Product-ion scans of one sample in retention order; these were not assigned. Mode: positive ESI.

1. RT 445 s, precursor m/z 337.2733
82.952 81
85.108 74
103.080 66
121.108 87
135.003 47
139.159 58
184.073 53
211.213 60
213.189 55
255.292 51
277.178 49
279.212 57
291.280 43
313.185 53
319.247 45
321.318 68
333.862 55
335.242 100

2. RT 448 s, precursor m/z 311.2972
79.061 11
81.079 14
83.092 20
95.091 10
97.070 20
97.107 35
109.108 21
111.123 15
125.105 12
135.124 35
139.118 11
149.135 11
163.153 16
241.223 10
247.243 58
248.248 26
265.255 88
311.297 100

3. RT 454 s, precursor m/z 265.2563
79.060 9
95.089 7
97.110 7
111.125 8
121.107 15
124.077 8
127.042 10
135.122 28
136.124 9
137.138 7
180.182 10
181.163 10
241.115 7
247.240 35
265.254 100

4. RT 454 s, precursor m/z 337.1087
83.091 4
84.096 7
130.996 4
144.007 5
149.078 5
149.142 6
157.093 6
183.037 4
184.078 5
185.016 4
195.062 6
207.081 5
207.936 5
211.067 4
228.900 6
289.280 5
335.311 5
337.106 100

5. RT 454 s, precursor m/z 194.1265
125.973 54
135.051 100
177.171 48

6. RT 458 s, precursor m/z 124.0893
84.051 6
124.092 100

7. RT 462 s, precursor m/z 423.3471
80.954 18
98.990 8
155.088 11
166.120 10
184.082 7
184.894 8
217.020 8
243.854 8
281.082 7
308.054 8
339.194 11
408.378 7
413.325 10
421.077 8
421.178 7
421.239 26
421.308 10
423.351 100

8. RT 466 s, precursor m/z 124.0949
83.069 6
84.050 5
115.967 9
124.094 100

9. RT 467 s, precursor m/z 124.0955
83.067 9
116.978 5
124.093 100

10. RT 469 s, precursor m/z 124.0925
115.966 7
116.979 5
124.093 100

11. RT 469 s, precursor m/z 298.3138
103.090 4
111.122 3
135.083 4
184.893 12
219.216 6
226.065 3
235.246 4
236.178 4
251.871 3
256.267 20
258.277 3
275.261 5
275.856 4
282.284 3
298.317 100

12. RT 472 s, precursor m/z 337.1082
110.111 5
132.991 6
139.119 5
140.086 5
150.142 6
153.110 5
173.137 5
184.077 5
219.013 6
221.082 5
226.906 6
279.235 8
307.906 4
315.849 5
335.089 7
335.203 6
335.301 14
337.104 100

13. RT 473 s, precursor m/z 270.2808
181.086 4
184.892 10
230.130 6
230.904 7
231.132 5
270.283 100

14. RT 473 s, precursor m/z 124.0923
123.097 19
124.042 4
124.093 100

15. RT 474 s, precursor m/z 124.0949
84.052 4
116.977 4
124.093 100

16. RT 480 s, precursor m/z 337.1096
106.971 66
128.108 61
200.858 54
214.123 100
308.883 71
309.900 56
317.282 59
317.310 41
335.153 44
335.209 51
335.307 80

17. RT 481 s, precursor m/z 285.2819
80.959 8
82.080 11
83.093 11
85.107 22
97.109 7
103.080 13
107.093 9
109.108 15
111.082 8
121.101 9
123.121 10
125.142 11
131.114 10
219.212 8
233.229 10
261.897 8
279.916 7
285.279 100

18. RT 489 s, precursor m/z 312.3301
85.072 5
107.971 5
113.139 3
121.104 4
123.122 4
149.066 4
153.134 10
157.128 4
184.894 4
185.161 4
195.175 4
197.077 4
239.236 5
242.851 3
255.969 5
270.293 8
271.283 4
312.327 100

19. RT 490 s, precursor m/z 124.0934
83.068 5
124.093 100

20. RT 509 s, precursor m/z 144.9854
85.046 5
103.959 6
117.984 5
121.972 100
123.915 5
123.979 9
131.965 13
144.987 50

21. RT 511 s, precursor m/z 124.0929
84.053 1
101.952 1
102.967 1
107.068 1
115.968 3
116.977 1
124.093 100

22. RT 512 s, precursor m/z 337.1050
97.102 6
125.101 5
128.112 6
145.112 9
164.121 5
185.892 5
193.061 5
253.131 11
254.877 5
277.188 7
282.143 5
309.903 6
317.292 5
334.753 5
337.109 100

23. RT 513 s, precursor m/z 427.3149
80.954 3
165.100 5
184.140 4
186.897 4
190.901 7
209.081 4
247.244 6
258.889 6
284.819 12
285.819 3
302.826 4
327.037 4
385.755 4
408.375 5
409.384 3
425.318 4
425.364 6
427.317 100

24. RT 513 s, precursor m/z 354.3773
81.078 11
97.072 6
116.115 5
148.117 12
184.076 8
213.167 8
237.119 10
284.295 13
354.374 100

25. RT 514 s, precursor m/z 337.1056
82.084 5
99.127 6
137.134 4
199.001 5
271.118 4
277.186 5
337.109 100

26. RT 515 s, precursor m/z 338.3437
111.123 47
115.076 61
142.133 41
167.091 38
190.915 31
214.993 39
239.045 33
254.147 25
265.114 28
297.057 55
308.905 28
338.342 100

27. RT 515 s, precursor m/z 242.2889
95.083 6
163.150 8
184.873 5
242.290 100

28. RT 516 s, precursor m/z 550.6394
100.124 47
111.121 42
143.107 42
157.121 48
210.103 38
218.083 48
220.817 47
226.951 40
267.274 38
294.291 35
298.347 100
382.159 45
382.749 53
426.299 42
427.324 43
481.287 72
529.996 52
548.476 63

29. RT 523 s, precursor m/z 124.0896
83.067 2
84.070 1
97.083 1
116.978 1
122.093 1
124.093 100

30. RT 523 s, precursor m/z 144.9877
115.096 4
121.971 100
123.970 5
128.967 3
131.966 14
144.988 40

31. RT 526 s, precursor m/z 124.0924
83.068 1
84.053 2
115.974 2
124.093 100

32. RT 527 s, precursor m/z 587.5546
77.072 5
80.957 6
81.037 4
82.954 5
132.996 4
145.108 5
229.879 6
232.073 8
284.815 7
291.217 6
331.230 7
352.788 5
352.811 4
418.998 5
545.375 4
584.901 6
585.482 17
587.548 100

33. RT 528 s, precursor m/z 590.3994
184.890 16
236.241 21
247.831 7
252.874 8
264.271 45
284.813 7
354.815 7
414.445 6
497.898 6
532.490 8
572.324 7
574.463 6
576.566 24
587.487 7
587.547 100
588.545 38
588.899 7
590.397 64

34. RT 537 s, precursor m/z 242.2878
85.112 7
99.123 8
162.101 6
174.017 5
184.892 16
196.103 7
202.143 6
202.875 6
226.188 5
242.286 100

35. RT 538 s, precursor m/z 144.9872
121.971 100
123.973 6
131.966 15
144.988 31

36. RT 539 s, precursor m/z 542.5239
95.090 14
184.892 16
239.203 15
252.276 18
256.266 15
266.286 13
268.946 16
270.285 20
300.284 19
336.936 15
506.489 25
522.483 28
523.482 16
524.500 57
525.519 29
540.494 24
540.537 38
542.516 100

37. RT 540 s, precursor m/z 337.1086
135.010 8
168.997 5
169.044 7
184.890 7
335.104 5
335.225 6
337.105 100

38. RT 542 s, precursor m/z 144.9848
117.986 3
121.972 100
123.971 8
131.968 14
133.965 4
144.988 25

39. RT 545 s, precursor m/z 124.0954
82.074 1
82.944 1
83.068 5
98.963 1
107.063 1
116.983 2
124.093 100

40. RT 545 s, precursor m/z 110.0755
88.011 21
97.016 100
99.945 7
100.022 16
105.888 12
106.023 26
107.944 8
110.079 31

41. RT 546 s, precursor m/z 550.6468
80.955 22
140.073 35
158.973 24
172.987 15
190.901 15
211.047 14
216.931 34
217.980 20
252.270 34
262.260 54
264.274 33
298.350 100
333.007 14
344.883 13
369.787 13
384.937 16
415.003 15
534.504 19

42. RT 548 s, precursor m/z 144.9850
121.972 100
123.966 4
131.968 12
144.987 22

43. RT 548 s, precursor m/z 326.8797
90.984 100
109.071 6
122.989 6
131.088 5
146.090 6
158.969 54
162.913 10
185.992 6
194.015 7
228.893 7
230.838 9
230.885 6
233.893 8
251.921 10
261.902 13
262.899 9
284.305 9
325.164 9

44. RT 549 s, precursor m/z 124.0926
74.945 1
83.068 1
102.964 1
108.074 1
124.093 100

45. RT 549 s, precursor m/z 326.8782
82.955 5
90.983 100
143.007 5
158.901 8
158.968 32
190.905 13
190.966 5
208.913 8
210.886 7
217.888 5
239.878 4
258.963 4
261.899 9
263.894 13
279.903 10
294.178 9
309.233 5
310.314 6

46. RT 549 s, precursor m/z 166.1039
124.093 100
125.088 8
138.991 7
151.114 8
166.102 81

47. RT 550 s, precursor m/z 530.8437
90.984 14
125.130 9
148.119 10
158.969 40
175.001 7
184.896 38
200.950 14
222.992 11
226.954 100
231.138 11
234.021 8
324.813 8
336.943 14
352.751 8
412.984 8
463.133 11
527.350 9
529.273 8

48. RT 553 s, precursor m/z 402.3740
95.091 6
109.079 6
123.114 7
161.122 6
178.926 6
190.907 7
191.908 7
200.062 8
238.962 10
270.885 8
287.279 7
297.189 10
301.276 6
340.986 8
382.342 6
400.051 9
400.316 21
402.378 100

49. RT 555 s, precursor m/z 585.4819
143.094 10
158.970 7
216.933 12
248.863 12
282.801 10
313.264 8
346.372 8
352.800 12
378.826 7
416.881 9
520.208 7
563.015 8
566.548 8
568.516 11
582.877 21
583.320 15
583.890 9
585.484 100

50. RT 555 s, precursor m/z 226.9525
81.080 4
90.984 100
91.976 4
116.975 5
120.954 4
141.006 4
143.963 6
151.159 4
158.965 15
163.975 8
181.980 4
184.995 10
186.978 5
226.955 4

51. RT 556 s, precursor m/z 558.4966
80.955 14
90.984 15
158.970 15
167.147 13
226.956 12
254.292 19
255.289 15
266.287 17
284.296 45
284.815 16
352.809 12
420.784 12
520.514 23
538.517 59
539.524 53
556.374 13
556.430 12
556.532 100

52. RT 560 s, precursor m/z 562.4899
81.085 11
90.983 21
113.140 12
135.110 11
158.969 38
226.955 68
263.235 15
265.258 12
282.275 15
309.324 14
310.318 11
326.937 12
494.993 11
544.510 15
559.382 31
559.508 36
560.517 31
562.489 100

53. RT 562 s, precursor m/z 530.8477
90.984 47
109.111 6
158.971 15
184.917 8
195.036 7
200.951 7
208.913 9
209.912 10
216.924 9
226.956 100
246.991 7
259.001 6
294.941 5
366.005 6
394.195 6
460.854 6
485.319 10
496.066 6

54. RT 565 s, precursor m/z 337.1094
91.061 100
135.091 60
158.016 77
188.909 63
198.980 53
255.130 77
269.030 57

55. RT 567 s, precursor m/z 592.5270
90.984 16
111.125 8
137.137 9
164.154 8
167.184 8
265.277 8
311.294 68
327.966 8
553.478 10
555.439 9
577.552 11
589.388 21
589.516 100
590.323 8
590.467 10
590.522 71
590.973 8
592.522 54

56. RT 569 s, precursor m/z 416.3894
97.107 16
114.144 11
127.159 9
135.060 12
149.140 11
161.125 8
191.116 9
203.189 13
215.167 9
317.123 7
355.179 8
362.207 7
372.375 7
383.363 9
398.186 8
414.267 8
414.305 7
416.387 100

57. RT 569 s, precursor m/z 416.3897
82.955 5
96.094 4
107.091 5
109.106 4
122.105 6
133.109 4
154.125 4
161.138 9
162.140 4
173.141 4
199.156 4
202.874 4
204.184 5
316.087 4
399.383 5
414.293 6
414.336 4
416.391 100

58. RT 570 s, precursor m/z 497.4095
90.984 12
158.968 15
187.041 5
191.004 6
207.116 5
213.159 5
226.934 6
232.144 6
247.084 6
295.156 7
325.063 7
326.876 4
331.952 5
363.012 5
465.377 9
494.560 7
495.562 8
497.411 100

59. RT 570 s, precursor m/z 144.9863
121.972 100
122.974 4
123.969 5
131.969 11
133.963 5
144.988 31

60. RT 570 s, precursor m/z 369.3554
81.081 6
107.090 8
109.109 12
111.125 12
121.107 6
147.121 9
149.105 6
162.138 7
163.155 11
174.023 6
198.032 6
217.206 7
219.101 13
235.243 8
256.269 8
261.256 7
367.135 8
369.351 100

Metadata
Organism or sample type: Homo sapiens
MS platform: impact
Sample: method: C18 reverse phase, ESI positive, Maxis Impact HD; material: feces; time: day 12; clinical group: healthy; extract: ethanol-water (9:1)
Data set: Malawi Legume Study
Keywords: Stool, metabolomics
MassIVE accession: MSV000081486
